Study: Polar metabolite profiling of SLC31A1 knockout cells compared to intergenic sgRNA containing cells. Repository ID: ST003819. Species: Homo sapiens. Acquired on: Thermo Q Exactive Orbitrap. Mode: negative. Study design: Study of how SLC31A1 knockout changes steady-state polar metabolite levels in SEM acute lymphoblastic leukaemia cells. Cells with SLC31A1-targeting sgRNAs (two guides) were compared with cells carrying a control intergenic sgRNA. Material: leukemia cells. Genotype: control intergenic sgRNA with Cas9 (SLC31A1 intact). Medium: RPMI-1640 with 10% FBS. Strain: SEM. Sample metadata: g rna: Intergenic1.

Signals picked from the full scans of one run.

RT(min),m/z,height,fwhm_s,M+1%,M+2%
2.18,475.986,2.1e5,5,-,-
2.18,268.065,2.1e5,9,-,-
2.18,366.063,2.0e5,10,-,-
2.18,435.033,1.9e5,8,-,-
2.18,199.077,1.3e5,14,-,-
2.18,258.921,1.3e5,25,-,-
2.18,98.025,9.2e4,38,-,-
2.20,681.047,2.3e5,8,-,-
2.20,577.028,2.1e5,6,-,-
2.20,127.076,1.3e5,8,-,-
2.20,126.905,1.1e5,23,-,-
2.20,95.025,9.8e4,19,-,-
2.20,551.939,9.1e4,9,-,-
2.22,171.103,6.7e5,19,-,-
2.22,148.987,3.9e5,7,-,-
2.22,175.098,2.0e5,7,-,-
2.22,145.087,1.9e5,7,-,-
2.22,377.012,1.5e5,6,-,-
2.22,349.202,1.5e5,24,-,-
2.22,363.194,1.3e5,8,-,-
2.22,148.986,1.2e5,9,-,-
2.22,150.020,1.2e5,13,-,-
2.24,561.970,6.2e5,9,24,-
2.24,185.028,4.2e5,6,-,-
2.24,449.048,3.2e5,8,27,-
2.24,93.034,3.1e5,19,-,-
2.24,162.992,3.0e5,7,-,-
2.24,443.037,2.6e5,6,-,-
2.24,207.012,2.4e5,7,-,-
2.24,318.986,1.8e5,8,-,-
2.24,157.087,1.8e5,25,-,-
2.24,149.024,1.6e5,10,-,-
2.24,151.000,1.3e5,9,-,-
2.24,426.937,1.2e5,25,-,-
2.24,184.979,1.2e5,28,-,-
2.24,291.160,1.2e5,10,-,-
2.24,209.002,9.3e4,6,-,-
2.24,126.986,9.2e4,20,-,-
2.26,129.056,1.4e6,16,-,-
2.26,529.996,4.6e5,9,22,-
2.26,179.003,3.0e5,6,-,-
2.26,183.103,1.8e5,8,-,-
2.26,149.061,1.4e5,12,-,-
2.26,595.045,1.3e5,5,-,-
2.26,154.087,1.1e5,17,-,-
2.26,169.984,9.7e4,5,-,-
2.28,312.996,2.4e5,20,-,-
2.28,423.965,1.9e5,13,-,-
2.28,421.017,1.6e5,22,-,-
2.28,140.035,1.6e5,13,-,-
2.28,138.002,1.6e5,16,-,-
2.28,350.045,1.3e5,5,-,-
2.28,153.020,9.5e4,14,-,-
2.30,295.046,2.5e5,10,-,-
2.30,399.050,1.6e5,10,-,-
2.30,175.063,1.6e5,27,-,-
2.30,171.067,1.4e5,31,-,-
2.30,376.036,1.2e5,7,-,-
2.32,126.996,1.3e6,12,-,-
2.32,143.980,6.5e5,10,-,-
2.32,128.993,5.2e5,10,-,-
2.32,127.985,5.0e5,12,-,-
2.32,96.977,1.8e5,7,-,-
2.32,165.988,1.5e5,12,-,-
2.32,165.067,1.4e5,16,-,-
2.32,336.996,1.4e5,16,-,-
2.32,145.052,1.2e5,10,-,-
2.34,197.012,7.0e5,10,-,-
2.34,169.098,2.6e5,108,-,-
2.34,313.057,2.2e5,19,-,-
2.34,121.041,2.1e5,19,-,-
2.34,154.015,1.1e5,45,-,-
2.34,169.014,1.1e5,8,-,-
2.36,179.000,7.2e5,13,-,-
2.36,148.988,5.6e5,13,-,-
2.36,142.986,1.9e5,13,-,-
2.36,461.040,1.2e5,14,-,-
2.38,237.052,1.4e5,15,-,-
2.38,178.977,1.3e5,15,-,-
2.38,121.012,1.1e5,16,-,-
2.38,178.972,1.1e5,9,-,-
2.39,222.993,3.1e5,12,-,-
2.39,223.072,1.1e5,8,-,-
2.39,100.986,8.6e4,12,-,-
2.41,367.031,3.9e5,13,-,-
2.41,199.007,3.1e5,8,-,-
2.41,232.024,2.5e5,13,-,-
2.41,275.013,1.5e5,32,-,-
2.41,200.998,1.4e5,32,-,-
2.41,121.998,1.2e5,15,-,-
2.43,148.988,7.3e5,15,-,-
2.43,152.035,2.8e5,17,-,-
2.43,149.036,1.6e5,19,-,-
2.43,189.019,1.4e5,10,-,-
2.45,178.927,4.6e5,19,-,-
2.45,192.998,2.7e5,23,-,-
2.45,171.996,1.6e5,24,-,-
2.47,151.040,4.6e5,13,-,-
2.47,172.991,4.4e5,10,-,-
2.47,116.907,3.4e5,9,-,-
2.47,193.017,2.2e5,17,-,-
2.47,165.988,1.9e5,9,-,-
2.47,96.977,1.9e5,15,-,-
2.49,178.984,1.3e6,27,-,-
2.49,151.981,7.1e5,20,14,-
2.49,136.017,3.2e5,10,-,-
2.49,169.984,1.9e5,9,-,-
2.49,93.022,1.4e5,8,-,-
2.49,87.009,1.2e5,21,-,-
2.49,90.022,1.1e5,31,-,-
2.49,166.993,9.7e4,9,-,-
2.51,179.055,7.0e5,17,-,-
2.51,178.981,6.5e5,24,-,-
2.51,118.904,3.5e5,10,-,-
2.51,178.978,3.1e5,42,-,-
2.51,148.945,3.0e5,21,-,-
2.51,150.997,2.7e5,12,-,-
2.51,396.948,1.8e5,48,-,-
2.51,148.982,1.8e5,15,-,-
2.51,186.031,1.7e5,23,-,-
2.51,261.134,1.7e5,20,-,-
2.51,75.009,1.4e5,23,-,-
2.51,151.051,1.2e5,19,-,-
2.51,153.993,1.1e5,10,-,-
2.53,149.000,1.1e6,100,-,-
2.53,178.965,2.3e5,5,-,-
2.53,88.988,1.7e5,22,-,-
2.53,121.004,1.5e5,28,-,-
2.53,381.002,1.2e5,15,-,-
2.53,123.045,1.1e5,10,-,-
2.53,324.904,9.7e4,8,-,-
2.55,91.022,4.4e5,20,-,-
2.55,180.999,3.5e5,26,-,-
2.55,123.008,2.7e5,22,-,-
2.55,151.001,2.6e5,14,-,-
2.55,170.991,2.4e5,15,-,-
2.55,550.971,1.6e5,8,-,-
2.57,446.716,1.5e5,14,-,-
2.57,501.920,9.8e4,8,-,-
2.59,122.002,1.1e6,12,-,-
2.59,322.907,9.8e5,69,-,-
2.59,448.980,5.4e5,15,-,-
2.59,434.070,3.3e5,58,-,-
2.59,171.012,2.3e5,12,-,-
2.59,450.973,1.9e5,12,-,-
2.59,166.014,1.9e5,37,-,-
2.59,169.014,1.3e5,8,-,-
2.61,549.969,3.1e5,14,-,-
2.61,94.006,2.0e5,41,-,-
2.61,178.974,1.7e5,15,-,-
2.61,129.019,1.6e5,24,-,-
2.61,120.994,1.5e5,13,-,-
2.61,74.003,1.4e5,28,-,-
2.63,148.988,8.5e5,21,-,-
2.63,149.042,4.2e5,40,-,-
2.63,398.970,3.9e5,10,-,-
2.63,239.020,2.9e5,15,-,-
2.63,297.153,1.8e5,16,-,-
2.63,179.011,1.8e5,30,-,-
2.63,195.015,1.1e5,13,-,-
2.65,87.045,1.9e5,47,-,-
2.67,83.014,3.1e5,7,-,-
2.67,194.004,2.1e5,53,-,-
2.67,306.966,1.8e5,10,-,-
2.67,299.041,1.8e5,15,-,-
2.67,119.025,1.5e5,35,-,-
2.67,185.112,1.3e5,52,-,-
2.67,272.883,1.2e5,8,-,-
2.68,549.950,4.9e5,21,-,-
2.68,335.041,2.3e5,12,-,-
2.68,450.961,2.0e5,7,-,-
2.68,96.977,1.8e5,5,-,-
2.68,242.039,1.4e5,9,-,-
2.68,116.928,1.1e5,12,-,-
2.70,178.999,1.1e6,27,-,-
2.70,122.002,1.1e6,10,-,-
2.70,162.993,5.4e5,28,-,-
2.70,139.007,2.6e5,19,-,-
2.70,435.033,2.4e5,17,-,-
2.70,163.982,2.0e5,49,-,-
2.72,149.994,9.6e5,105,-,-
2.72,178.929,7.0e5,24,-,-
2.72,148.946,4.4e5,20,-,-
2.72,163.113,4.2e5,132,-,-
2.72,135.971,3.5e5,76,-,-
2.72,124.003,3.2e5,14,-,-
2.72,470.948,2.6e5,58,-,-
2.72,106.041,2.0e5,7,-,-
2.72,168.012,1.6e5,14,-,-
2.72,212.002,1.3e5,19,-,-
2.72,287.970,1.2e5,7,-,-
2.74,221.945,1.9e5,9,-,-
2.74,165.045,1.5e5,14,-,-
2.76,241.035,1.2e6,14,-,-
2.76,128.009,5.9e5,14,-,-
2.76,179.003,5.9e5,60,-,-
2.76,305.030,4.5e5,13,-,-
2.78,85.029,1.6e5,43,-,-
2.78,117.022,1.5e5,15,-,-
2.78,153.979,1.4e5,13,-,-
2.80,180.996,8.1e5,102,-,-
2.80,426.937,6.0e5,17,-,-
2.80,151.000,3.4e5,16,-,-
2.80,115.040,3.1e5,20,-,-
2.80,447.013,2.3e5,21,-,-
2.80,223.070,2.0e5,31,-,-
2.80,84.009,1.9e5,64,-,-
2.80,281.249,1.8e5,6,-,-
2.80,149.005,1.7e5,33,-,-
2.80,101.024,1.5e5,63,-,-
2.80,148.982,1.3e5,16,-,-
2.80,308.981,1.1e5,14,-,-
2.82,121.983,7.2e5,94,-,-
2.82,446.945,4.2e5,16,-,-
2.82,484.927,3.5e5,43,-,-
2.82,179.006,2.9e5,24,-,-
2.82,194.046,2.6e5,14,-,-
2.82,111.745,1.8e5,59,-,-
2.82,143.071,1.6e5,53,-,-
2.82,209.003,1.2e5,14,-,-
2.84,178.984,1.4e6,37,-,-
2.84,211.025,8.5e5,12,-,-
2.84,222.973,5.6e5,72,-,-
2.84,446.939,5.0e5,76,-,-
2.84,130.017,4.4e5,92,-,-
2.84,193.001,3.3e5,21,-,-
2.84,435.014,3.2e5,9,-,-
2.84,148.040,3.0e5,10,-,-
2.84,102.002,1.6e5,9,-,-
2.84,146.007,1.3e5,15,-,-
2.86,151.998,5.7e5,97,-,-
2.86,163.985,4.3e5,35,-,-
2.86,223.072,2.4e5,17,-,-
2.88,133.017,4.8e5,58,-,-
2.88,123.008,3.5e5,6,-,-
2.88,155.000,3.2e5,17,-,-
2.88,116.014,2.9e5,64,-,-
2.88,259.046,2.3e5,12,-,-
2.88,446.723,1.7e5,20,83,-
2.88,93.022,1.3e5,28,-,-
2.88,120.964,9.8e4,15,-,-
2.90,133.994,7.2e5,45,-,-
2.90,101.061,3.8e5,16,-,-
2.90,122.025,2.7e5,22,-,-
2.90,105.019,2.6e5,28,-,-
2.90,96.977,2.1e5,23,-,-
2.90,129.019,1.9e5,13,-,-
2.90,138.002,1.6e5,15,-,-
2.90,192.030,1.4e5,9,-,-
2.90,90.022,1.4e5,41,-,-
2.92,447.003,6.3e5,71,-,-
2.92,223.980,5.6e5,92,-,-
2.92,165.989,3.2e5,12,-,-
2.92,123.009,3.2e5,15,-,-
2.92,121.041,3.2e5,17,-,-
2.92,132.987,3.1e5,50,-,-
2.92,450.972,3.1e5,44,-,-
2.92,364.991,2.3e5,84,-,-
2.92,106.041,1.9e5,16,-,-
2.92,716.924,9.9e4,9,-,-
2.94,179.989,1.1e6,96,-,-
2.94,165.019,6.2e5,21,-,-
2.94,500.920,3.7e5,22,-,-
2.94,194.987,3.4e5,86,-,-
2.94,197.009,3.1e5,12,-,-
2.94,147.986,3.0e5,45,-,-
2.94,348.978,2.2e5,13,-,-
2.94,185.987,1.8e5,42,-,-
2.94,138.022,1.7e5,19,-,-
2.94,123.056,1.7e5,10,-,-
2.96,407.002,1.0e6,20,25,-
2.96,195.030,4.6e5,14,-,-
2.96,148.946,4.3e5,13,-,-
2.96,209.009,3.1e5,8,-,-
2.96,397.947,2.4e5,14,-,-
2.96,195.012,2.4e5,37,-,-
2.96,178.051,2.3e5,17,-,-
2.96,121.999,2.2e5,15,-,-
2.96,119.025,1.2e5,13,-,-
2.98,714.928,4.4e5,48,34,-
2.98,137.036,4.2e5,30,-,-
2.98,149.002,4.0e5,74,-,-
2.98,87.009,1.4e5,10,-,-
2.98,426.954,1.4e5,10,-,-
2.98,113.024,1.3e5,9,-,-
2.98,730.901,1.2e5,13,-,-
2.98,108.994,1.2e5,10,-,-
3.00,151.001,3.4e5,26,-,-
3.01,224.986,6.1e5,67,-,-
3.01,190.054,5.5e5,10,-,-
3.01,192.012,1.4e5,10,-,-
3.03,178.930,5.7e5,8,-,-
3.03,742.956,4.5e5,21,-,-
3.03,170.991,2.3e5,47,-,-
3.03,200.997,1.4e5,16,-,-
3.05,97.983,3.9e5,46,-,-
3.05,136.990,2.1e5,50,-,-
3.05,182.046,1.3e5,9,-,-
3.05,198.954,1.1e5,9,-,-
3.05,101.024,1.0e5,6,-,-
3.05,149.007,9.4e4,12,-,-
3.07,178.928,6.7e5,37,-,-
3.07,448.980,6.6e5,9,-,-
3.07,75.009,1.4e5,20,-,-
3.07,121.996,1.1e5,13,-,-
3.07,442.931,1.1e5,13,-,-
3.09,170.001,3.8e5,7,-,-
3.09,123.902,2.0e5,14,-,-
3.09,275.013,1.3e5,15,-,-
3.09,168.012,1.1e5,13,-,-
3.11,122.002,1.2e6,26,-,-
3.11,222.892,2.2e5,78,-,-
3.11,415.006,2.1e5,23,-,-
3.11,227.202,1.9e5,27,-,-
3.11,446.717,1.7e5,47,-,-
3.13,254.067,6.7e5,14,-,-
3.13,524.948,2.7e5,49,-,-
3.13,311.915,1.9e5,23,-,-
3.13,151.040,1.4e5,8,-,-
3.15,491.883,4.9e5,36,-,-
3.15,522.853,2.6e5,34,-,-
3.15,192.067,1.9e5,10,-,-
3.15,137.982,1.7e5,29,-,-
3.15,371.017,1.6e5,8,-,-
3.15,430.924,1.5e5,14,-,-
3.15,185.112,1.5e5,13,-,-
3.17,353.049,4.6e5,17,34,-
3.17,446.945,3.4e5,15,-,-
3.17,129.092,1.4e5,9,-,-
3.19,124.994,1.4e6,57,-,-
3.19,179.992,1.2e6,97,-,-
3.19,148.988,8.4e5,37,-,-
3.19,178.927,6.1e5,12,-,-
3.19,150.998,3.0e5,57,-,-
3.19,165.988,2.2e5,8,-,-
3.19,294.179,1.2e5,13,-,-
3.21,139.994,2.9e5,23,-,-
3.23,83.014,7.9e5,10,-,-
3.23,164.996,2.4e5,10,-,-
3.23,93.034,1.4e5,17,-,-
3.23,447.225,1.3e5,9,-,-
3.23,198.041,1.0e5,7,-,-
3.25,106.041,2.4e5,10,-,-
3.25,259.046,2.3e5,17,-,-
3.25,154.015,1.8e5,27,-,-
3.25,179.007,1.7e5,8,-,-
3.27,179.057,7.3e5,38,-,-
3.27,480.891,4.3e5,16,-,-
3.27,151.001,3.0e5,7,-,-
3.27,199.025,1.4e5,12,-,-
3.27,137.024,9.6e4,9,-,-
3.29,151.005,8.7e5,96,-,-
3.29,223.025,2.5e5,13,-,-
3.29,222.014,2.4e5,29,-,-
3.31,492.876,4.8e5,70,-,-
3.31,287.041,2.6e5,13,-,-
3.31,171.030,1.9e5,7,-,-
3.31,172.991,1.8e5,19,-,-
3.31,141.019,1.7e5,5,-,-
3.31,132.999,1.1e5,7,-,-
3.31,213.041,9.9e4,10,-,-
3.31,155.986,9.6e4,8,-,-
3.33,179.976,4.1e5,95,-,-
3.33,95.980,3.5e5,50,-,-
3.33,223.070,2.1e5,35,-,-
3.33,109.041,1.9e5,47,-,-
3.33,726.865,1.8e5,13,-,-
3.33,459.169,1.4e5,8,-,-
3.33,74.004,1.0e5,10,-,-
3.34,123.009,5.7e5,3,-,-
3.34,137.997,5.5e5,84,-,-
3.34,257.030,3.5e5,15,-,-
3.34,704.884,2.7e5,16,-,-
3.34,558.836,1.9e5,16,-,-
3.34,413.029,1.2e5,6,-,-
3.36,918.830,5.7e5,19,-,-
3.36,192.999,3.4e5,70,-,-
3.36,196.007,2.9e5,57,-,-
3.36,920.828,2.3e5,16,-,-
3.36,148.017,9.9e4,7,-,-
3.38,178.986,1.3e6,38,-,-
3.38,148.988,9.3e5,53,-,-
3.38,148.989,7.4e5,15,-,-
3.38,458.882,2.9e5,10,-,-
3.38,96.977,2.1e5,20,-,-
3.38,149.004,1.6e5,26,-,-
3.38,164.932,1.2e5,9,-,-
3.40,165.997,8.1e5,100,-,-
3.40,348.981,5.7e5,10,-,-
3.40,117.019,2.7e5,22,-,-
3.40,204.981,2.5e5,9,-,-
3.40,166.999,2.3e5,17,-,-
3.40,164.982,2.0e5,12,-,-
3.40,940.814,1.5e5,13,-,-
3.42,365.975,1.4e6,27,-,-
3.42,584.908,1.4e6,9,24,26
3.42,96.960,3.0e5,8,-,-
3.42,322.980,2.8e5,20,-,-
3.42,919.833,2.7e5,20,-,-
3.42,171.139,2.7e5,46,-,-
